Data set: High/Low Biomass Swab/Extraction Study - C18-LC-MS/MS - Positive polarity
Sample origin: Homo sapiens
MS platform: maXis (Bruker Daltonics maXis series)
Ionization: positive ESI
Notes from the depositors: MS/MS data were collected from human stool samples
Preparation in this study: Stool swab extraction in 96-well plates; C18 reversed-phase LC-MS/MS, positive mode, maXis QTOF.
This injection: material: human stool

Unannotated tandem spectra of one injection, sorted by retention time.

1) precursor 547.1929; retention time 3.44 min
149.9817; 6,
222.0969; 5,
233.0796; 15,
233.1224; 4,
234.0803; 5,
286.2167; 4,
320.3282; 4,
321.1863; 4,
326.0936; 4,
336.1071; 4,
337.1049; 100,
337.1447; 9,
338.1100; 22,
358.2424; 4,
399.1104; 4,
435.0650; 4,
488.7453; 4,
502.0516; 4,
505.3044; 4,
526.9798; 4,
530.1932; 4

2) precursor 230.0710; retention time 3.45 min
97.0712; 36,
97.9870; 35,
99.0408; 31,
105.0344; 100,
112.0478; 31,
123.1153; 25,
133.1004; 34,
143.9968; 30,
149.0676; 29,
150.0627; 83,
155.1088; 49,
160.9949; 30,
165.0565; 28,
167.1088; 31,
172.0993; 59,
172.1295; 31,
173.1134; 36,
178.0327; 30,
178.1308; 39,
191.0735; 39,
195.0293; 34,
195.1424; 85,
196.1554; 33,
197.0029; 27,
200.9657; 30,
201.1094; 26,
204.1745; 27,
206.9224; 28,
209.0606; 77,
209.9564; 29,
211.0814; 31,
213.1112; 37,
213.1471; 26,
213.1866; 29,
218.0679; 36,
230.0719; 98

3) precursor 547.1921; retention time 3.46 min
98.0579; 5,
105.0351; 4,
233.0821; 19,
315.0800; 4,
315.1611; 4,
316.1467; 4,
336.6761; 5,
337.1045; 100,
337.1584; 4,
338.1085; 23,
339.1091; 4,
365.1358; 7,
410.1443; 4,
439.0721; 4,
508.1196; 4,
541.7232; 4

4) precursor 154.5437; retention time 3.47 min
78.0300; 21,
81.0731; 19,
83.0872; 29,
97.9908; 26,
100.9914; 27,
105.0326; 64,
106.0339; 23,
107.0374; 21,
109.0648; 25,
109.0994; 100,
113.9606; 34,
117.0675; 20,
123.1551; 25,
126.0356; 22,
127.0734; 14,
127.1138; 24,
131.9789; 30,
133.0546; 33,
133.0706; 18,
137.0168; 22,
137.0982; 18,
139.0091; 15,
140.0589; 18,
141.0489; 25,
143.0378; 45,
144.0612; 26,
145.0179; 44,
152.0425; 41,
152.0781; 24

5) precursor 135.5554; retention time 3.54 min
79.0202; 85,
79.0608; 59,
82.9798; 34,
97.9910; 100

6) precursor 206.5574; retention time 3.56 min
89.0359; 26,
101.0233; 17,
105.0312; 100,
106.0359; 16,
109.1125; 11,
118.9183; 15,
124.0834; 25,
125.9875; 12,
148.0860; 13,
150.0961; 18,
152.0388; 29,
160.9909; 26,
161.0705; 29,
163.0777; 17,
165.0590; 18,
183.0064; 12,
186.0962; 28,
189.9209; 18,
194.1168; 22,
195.0764; 26,
195.1292; 19,
197.0083; 10,
197.9499; 5,
199.9634; 16,
205.0077; 6

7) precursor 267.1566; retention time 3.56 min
106.0359; 43,
107.0846; 25,
109.0668; 34,
129.0894; 26,
149.0602; 25,
152.9669; 28,
153.0898; 28,
161.9928; 31,
165.0794; 29,
170.0334; 25,
172.0990; 66,
179.0421; 31,
181.0785; 47,
183.0898; 35,
186.1125; 57,
186.9815; 25,
191.0954; 26,
193.0076; 26,
194.0808; 30,
195.0469; 30,
199.0452; 37,
201.1037; 36,
203.0737; 33,
209.1188; 28,
209.1447; 37,
221.0974; 29,
229.0753; 29,
231.1412; 26,
245.0804; 29,
246.0899; 40,
248.2404; 24,
249.1433; 31,
250.1014; 28,
256.0634; 28,
257.0920; 38,
267.1582; 100

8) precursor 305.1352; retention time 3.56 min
83.0467; 52,
99.0447; 54,
105.0350; 50,
179.0846; 48,
181.0482; 65,
191.1064; 66,
194.9876; 65,
203.1105; 71,
209.0441; 45,
213.0876; 59,
215.0543; 59,
220.0659; 62,
221.0669; 44,
227.0576; 63,
239.0086; 61,
245.0306; 56,
245.1208; 51,
246.0524; 60,
246.1179; 52,
247.0233; 50,
247.0764; 69,
255.1003; 63,
260.1968; 44,
263.0851; 67,
265.0782; 66,
266.1669; 76,
271.1364; 73,
277.1043; 72,
280.1209; 56,
281.0734; 100,
281.1034; 51,
283.0301; 62,
303.1223; 49

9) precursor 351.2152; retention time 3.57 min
88.0462; 83,
105.0330; 61,
149.0578; 92,
151.0960; 63,
160.9873; 51,
171.1188; 82,
177.0497; 55,
183.0279; 59,
183.0587; 82,
197.0083; 83,
199.0339; 76,
205.0333; 53,
216.9888; 80,
224.9594; 65,
225.0876; 59,
232.0398; 59,
243.1854; 66,
253.0531; 53,
257.9726; 59,
265.0782; 100,
286.2266; 53,
289.0658; 75,
290.1418; 67,
291.1688; 69,
292.0074; 69,
293.2147; 67,
308.9131; 54,
309.6649; 58,
313.0643; 64,
314.2227; 54,
329.8813; 51,
331.2079; 52,
331.2984; 53,
332.1233; 67,
332.2109; 52,
334.2179; 54

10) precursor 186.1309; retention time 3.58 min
84.9579; 22,
85.0242; 18,
97.9911; 31,
100.0683; 23,
105.0330; 28,
107.0496; 15,
113.1173; 26,
118.9681; 22,
127.0397; 24,
127.0947; 60,
129.0984; 20,
133.1095; 31,
143.9974; 48,
144.9946; 29,
145.0172; 24,
145.1080; 44,
145.9525; 18,
150.1326; 19,
157.0585; 35,
162.0092; 22,
163.1143; 87,
163.9446; 18,
164.1230; 22,
166.9725; 9,
167.0137; 22,
167.1139; 18,
168.9928; 26,
169.1065; 18,
174.0860; 27,
180.0144; 19,
181.1314; 21,
181.1499; 23,
182.0233; 21,
182.1306; 18,
184.1215; 31,
186.1296; 100

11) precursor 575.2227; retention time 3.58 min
183.0870; 14,
216.0818; 12,
233.0765; 10,
239.1069; 13,
259.1427; 10,
261.1091; 13,
270.0963; 11,
275.0692; 11,
283.2341; 12,
295.0491; 10,
297.0812; 11,
313.2050; 10,
319.0802; 12,
324.2112; 11,
327.1030; 16,
330.1377; 12,
337.1053; 71,
338.1090; 19,
347.2679; 10,
361.1721; 10,
363.1748; 14,
365.1334; 100,
365.2249; 19,
366.1386; 24,
367.1446; 12,
397.1148; 10,
398.1971; 10,
402.0867; 10,
411.1028; 13,
434.9155; 10,
464.4922; 10,
510.5241; 15,
514.1919; 10,
518.3344; 13,
520.0695; 13,
544.5074; 14

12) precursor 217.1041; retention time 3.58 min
97.0994; 18,
97.9909; 23,
105.0351; 66,
106.0399; 17,
115.9772; 15,
133.9274; 15,
140.0635; 17,
143.1105; 15,
144.1017; 16,
146.9582; 13,
155.0195; 17,
160.0904; 19,
160.9934; 33,
167.0573; 26,
173.9864; 14,
176.9333; 18,
177.9795; 18,
179.0063; 31,
181.1231; 17,
186.0447; 18,
195.0471; 23,
196.0801; 18,
197.0121; 14,
198.1821; 12,
199.0816; 13,
204.0551; 23,
205.0418; 10,
207.0567; 19,
212.9543; 16,
217.1072; 100

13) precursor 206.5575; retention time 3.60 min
97.9909; 42,
105.0346; 46,
106.0358; 29,
114.9709; 20,
123.0799; 36,
125.9842; 22,
130.0489; 35,
141.9806; 27,
143.9979; 27,
145.0627; 29,
149.0985; 37,
149.9377; 31,
159.0882; 46,
160.9954; 39,
165.0998; 28,
166.0950; 30,
168.8351; 24,
174.8739; 34,
179.0010; 63,
180.0117; 36,
181.0508; 33,
186.1233; 8,
189.1298; 28,
195.0495; 100,
195.1347; 48,
196.0021; 29,
196.0495; 30,
197.0110; 39,
203.8989; 13,
204.0551; 32

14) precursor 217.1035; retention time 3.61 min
79.0677; 32,
84.0535; 32,
84.9252; 35,
99.0783; 31,
101.0592; 26,
105.0336; 56,
117.0072; 32,
123.0402; 15,
132.0427; 22,
139.0043; 22,
139.0770; 31,
141.0133; 27,
155.0641; 30,
158.0642; 19,
160.9956; 28,
167.8317; 35,
168.0868; 12,
173.1246; 14,
176.0142; 22,
179.0021; 34,
183.0197; 22,
194.9431; 54,
195.0494; 61,
195.9493; 18,
196.0940; 27,
197.0055; 16,
200.0702; 26,
202.1708; 19,
204.0607; 31,
207.0652; 31,
211.0697; 18,
215.0231; 33,
217.1054; 100

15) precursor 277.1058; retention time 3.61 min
100.9913; 27,
105.0309; 46,
127.0755; 46,
137.0818; 48,
145.0196; 41,
149.0249; 74,
149.0577; 54,
165.0104; 37,
178.9978; 45,
189.1298; 34,
191.1036; 38,
193.0462; 45,
202.9914; 39,
205.0873; 32,
215.0833; 51,
216.1139; 49,
220.1307; 58,
229.0722; 51,
232.0821; 51,
234.1189; 25,
235.0324; 39,
235.0812; 37,
242.0333; 30,
243.1047; 50,
244.0946; 39,
247.0857; 36,
249.0616; 39,
253.0466; 28,
256.0983; 34,
257.0919; 47,
258.1322; 48,
261.1693; 40,
267.0563; 40,
267.1083; 52,
275.0560; 39,
277.1049; 100

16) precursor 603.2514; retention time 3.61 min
123.0446; 31,
162.0054; 36,
181.0535; 25,
211.0697; 25,
229.0722; 31,
256.1396; 25,
261.1174; 24,
287.1253; 32,
289.1435; 25,
291.1653; 55,
293.0308; 25,
303.0045; 24,
337.1073; 63,
337.2231; 29,
338.0999; 24,
343.1525; 29,
356.1717; 31,
364.1859; 24,
365.1362; 100,
366.1335; 31,
387.0993; 30,
400.1156; 25,
421.9772; 42,
422.1038; 30,
434.0802; 25,
458.0401; 25,
461.1174; 24,
473.0539; 28,
474.5296; 24,
511.8411; 35,
536.2345; 27,
539.7484; 34,
543.0422; 27,
557.1337; 30,
565.4804; 26,
600.5496; 37

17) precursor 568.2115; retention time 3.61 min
94.9330; 47,
105.0717; 43,
118.9486; 42,
140.0682; 42,
163.0763; 42,
172.0946; 64,
184.0711; 98,
195.1124; 45,
196.9525; 49,
207.0623; 46,
228.0412; 37,
251.1274; 38,
251.1715; 38,
254.1006; 35,
256.1078; 39,
283.0533; 39,
295.0320; 36,
316.1145; 35,
321.1077; 37,
324.9382; 36,
332.9189; 43,
337.1045; 100,
338.1062; 79,
342.2289; 43,
348.1575; 50,
365.1308; 60,
389.1086; 49,
413.1248; 43,
467.0021; 34,
476.9277; 37,
492.6911; 58,
507.2499; 42,
511.1127; 39,
533.1680; 41,
533.5721; 38,
545.3055; 37

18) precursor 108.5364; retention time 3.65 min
86.0023; 84,
87.0064; 84,
96.0112; 100,
97.0288; 71,
98.0153; 76

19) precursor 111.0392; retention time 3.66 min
79.0165; 31,
86.8914; 31,
87.0045; 54,
88.0242; 29,
93.0095; 9,
97.0299; 100,
99.0150; 32,
100.0146; 30,
100.0285; 6,
100.9193; 10,
109.0376; 31

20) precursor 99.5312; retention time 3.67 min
80.9690; 20,
87.0008; 38,
88.0218; 100,
88.0872; 7,
89.9311; 13,
97.0308; 26,
97.9909; 25

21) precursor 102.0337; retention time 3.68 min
78.8717; 13,
79.0169; 78,
79.1084; 12,
82.9253; 15,
84.0189; 13,
84.9637; 21,
88.0216; 100,
91.0014; 18,
93.0767; 9,
97.0294; 53,
99.0269; 19

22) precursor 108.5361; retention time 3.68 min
92.9559; 39,
93.0556; 30,
97.0336; 100,
97.9948; 69,
99.0110; 48,
104.0430; 66

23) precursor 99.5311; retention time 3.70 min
79.0204; 70,
84.9912; 57,
87.0028; 50,
88.0033; 64,
88.0257; 40,
90.0103; 44,
97.0073; 45,
97.0296; 100

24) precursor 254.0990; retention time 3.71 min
79.0536; 40,
105.0350; 32,
109.0647; 30,
124.1188; 32,
135.9715; 31,
139.0770; 29,
149.1306; 30,
157.0511; 35,
163.0723; 33,
169.0161; 32,
169.0522; 29,
172.0959; 86,
175.0501; 47,
178.0485; 32,
183.0817; 31,
189.1572; 31,
192.0889; 46,
193.0545; 51,
193.1291; 36,
194.0060; 36,
200.0984; 50,
201.0896; 35,
209.0641; 44,
212.0095; 30,
213.1081; 32,
223.1172; 36,
225.1263; 42,
233.0554; 39,
235.0477; 37,
235.9783; 47,
237.0822; 29,
237.2261; 36,
239.1284; 30,
240.9798; 43,
243.1482; 33,
254.1030; 100

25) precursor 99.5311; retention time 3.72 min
79.0155; 44,
88.0238; 100,
97.0073; 41

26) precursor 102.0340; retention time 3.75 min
79.0172; 43,
79.0661; 13,
88.0228; 100,
89.0216; 11,
91.0053; 10,
91.0261; 12,
97.0271; 54,
97.8729; 8,
100.0326; 17

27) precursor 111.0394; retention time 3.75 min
77.9983; 36,
79.0193; 52,
87.0056; 74,
88.0071; 36,
88.0225; 100,
90.0028; 31,
96.0084; 30,
97.0283; 61,
97.0955; 37,
99.0130; 26,
100.0167; 34,
102.8702; 14,
109.0336; 23

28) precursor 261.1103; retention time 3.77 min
105.0330; 76,
109.1000; 36,
115.0839; 57,
117.0374; 68,
139.0935; 57,
142.0945; 49,
143.9944; 69,
144.9910; 60,
160.1056; 100,
163.0041; 60,
171.1007; 20,
178.9996; 48,
180.0251; 69,
189.1190; 83,
193.0049; 49,
200.1350; 61,
203.0369; 73,
203.0643; 77,
209.0815; 35,
211.0641; 53,
213.0096; 89,
214.2009; 15,
221.0374; 39,
239.0455; 39,
243.0460; 75,
245.1365; 56,
246.0369; 76,
250.1039; 80,
251.0708; 45,
251.1212; 57

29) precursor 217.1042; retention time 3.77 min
105.0319; 32,
118.9443; 14,
125.0932; 17,
133.9297; 17,
133.9689; 14,
135.0387; 21,
137.1042; 29,
155.0766; 18,
157.0835; 14,
157.1608; 20,
158.0743; 15,
159.9321; 13,
160.9882; 16,
164.0465; 18,
165.1254; 16,
172.0982; 19,
176.9361; 18,
177.0551; 11,
177.0868; 22,
179.0013; 13,
179.0208; 22,
180.0438; 16,
181.9456; 18,
184.1189; 23,
192.9994; 16,
193.0518; 12,
193.9479; 11,
195.0472; 52,
195.0709; 29,
197.0100; 22,
200.0732; 21,
205.8683; 17,
206.0995; 24,
207.0625; 12,
215.0368; 13,
217.1061; 100

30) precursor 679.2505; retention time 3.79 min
154.9156; 5,
204.8226; 5,
243.1109; 4,
337.1050; 55,
338.1036; 20,
365.1354; 100,
365.1916; 7,
366.1382; 34,
367.1507; 10,
647.2626; 4

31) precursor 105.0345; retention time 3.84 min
105.0333; 100,
105.0498; 54,
105.0759; 44

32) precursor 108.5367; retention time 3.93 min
77.9965; 55,
79.0908; 14,
87.0009; 48,
88.0220; 68,
97.0273; 100,
98.0283; 47

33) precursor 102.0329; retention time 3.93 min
79.0169; 58,
80.0174; 7,
88.0227; 100,
88.0872; 4,
89.0396; 9,
91.0269; 22,
94.0093; 9,
97.0285; 22,
100.0314; 12

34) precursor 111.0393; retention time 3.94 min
78.0036; 80,
79.0166; 74,
83.0521; 44,
87.0017; 78,
88.0261; 100,
89.0040; 60,
91.0014; 24,
97.0269; 87,
98.0283; 62,
99.1060; 20,
99.9848; 22,
109.0273; 39,
109.0439; 68

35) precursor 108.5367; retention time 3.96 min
83.9296; 62,
87.0045; 100,
87.0695; 38,
98.0126; 83,
98.1307; 39

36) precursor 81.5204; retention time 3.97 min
79.0180; 100,
79.5229; 25,
79.8761; 5

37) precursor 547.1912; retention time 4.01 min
139.0748; 16,
150.0548; 14,
165.1690; 15,
221.0730; 15,
221.1026; 16,
233.0766; 12,
235.0876; 17,
244.1353; 13,
245.1459; 14,
254.1044; 13,
256.1113; 15,
263.1591; 13,
267.0793; 14,
268.0843; 14,
275.1388; 14,
307.1825; 12,
337.1055; 100,
338.1144; 29,
340.1030; 22,
340.1727; 12,
342.1999; 13,
353.0683; 15,
389.1993; 15,
400.0803; 16,
418.1433; 14,
424.1350; 15,
455.2281; 18,
456.2043; 22,
458.1343; 15,
458.9687; 15,
463.9058; 13,
466.9469; 16,
468.1936; 17,
470.1746; 16,
525.9399; 13,
526.5145; 17

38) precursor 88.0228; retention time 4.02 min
79.0165; 41,
88.0238; 100

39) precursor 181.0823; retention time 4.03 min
95.9766; 48,
97.9672; 97,
105.0269; 35,
106.0420; 66,
109.0647; 75,
111.9720; 57,
121.0262; 39,
121.1203; 55,
123.0557; 48,
133.0132; 42,
133.0292; 64,
135.0133; 33,
137.1004; 48,
139.0887; 51,
140.9515; 51,
141.9593; 50,
141.9783; 38,
143.9991; 43,
151.0621; 68,
156.0684; 35,
157.9768; 45,
158.9679; 50,
159.9697; 55,
162.0282; 53,
165.0896; 56,
167.0443; 74,
168.0662; 32,
169.0315; 47,
169.1427; 22,
170.0697; 58,
173.0462; 45,
181.0846; 100

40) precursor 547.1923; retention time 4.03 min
102.0530; 21,
115.9643; 19,
130.0807; 21,
133.0682; 26,
149.0602; 18,
199.0647; 25,
210.0138; 19,
214.0321; 17,
217.9592; 16,
250.0762; 17,
257.9023; 20,
258.9538; 17,
271.1625; 18,
273.1173; 16,
278.1908; 20,
293.0716; 16,
323.1845; 17,
327.0454; 17,
336.7378; 24,
337.1044; 100,
338.1097; 26,
338.1694; 25,
340.1173; 19,
348.7774; 25,
355.1931; 18,
365.1375; 19,
371.0360; 19,
393.1547; 20,
489.2065; 19,
497.9878; 19,
505.1833; 21,
507.0261; 19,
509.1638; 19,
520.5274; 19,
526.9818; 21,
531.2783; 17
